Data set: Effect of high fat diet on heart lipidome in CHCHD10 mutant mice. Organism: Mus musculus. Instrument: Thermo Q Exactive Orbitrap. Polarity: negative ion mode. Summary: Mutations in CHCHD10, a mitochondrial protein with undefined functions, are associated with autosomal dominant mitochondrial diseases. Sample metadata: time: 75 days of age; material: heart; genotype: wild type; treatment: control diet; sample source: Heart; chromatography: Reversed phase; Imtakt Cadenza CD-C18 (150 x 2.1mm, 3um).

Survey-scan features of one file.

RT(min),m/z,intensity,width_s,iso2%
21.05,908.562,1.2e5,11,-
21.05,907.695,1.1e5,13,24
21.05,835.583,8.2e4,9,-
21.05,862.554,6.6e4,11,-
21.05,830.546,6.0e4,12,-
21.05,737.596,5.9e4,6,-
21.05,1050.754,5.8e4,11,-
21.05,824.577,4.8e4,20,-
21.05,1238.767,4.4e4,19,-
21.07,756.588,4.8e5,20,11
21.07,656.585,3.8e5,20,13
21.07,646.556,1.2e5,20,37
21.07,609.599,8.6e4,8,-
21.07,831.555,8.0e4,12,-
21.07,925.553,7.1e4,9,-
21.07,1486.946,5.8e4,20,-
21.07,677.593,5.7e4,15,-
21.07,883.581,4.7e4,8,-
21.09,1463.961,3.3e5,22,-
21.09,743.609,1.5e5,9,20
21.09,1031.734,7.8e4,12,-
21.09,944.669,6.0e4,11,-
21.09,776.621,5.7e4,12,-
21.11,673.574,3.2e5,20,-
21.11,1215.784,3.0e5,22,32
21.11,927.680,2.0e5,9,-
21.11,1004.727,2.0e5,8,24
21.11,653.585,1.7e5,9,-
21.11,876.681,1.5e5,11,-
21.11,563.551,1.5e5,8,-
21.11,814.559,1.2e5,9,-
21.11,750.636,1.0e5,8,-
21.11,875.728,9.2e4,8,-
21.11,889.745,9.2e4,8,-
21.11,890.589,8.5e4,7,-
21.11,709.551,8.4e4,9,-
21.11,1237.765,7.8e4,21,-
21.11,903.761,5.7e4,8,-
21.11,1511.959,5.5e4,24,-
21.11,659.555,5.5e4,12,-
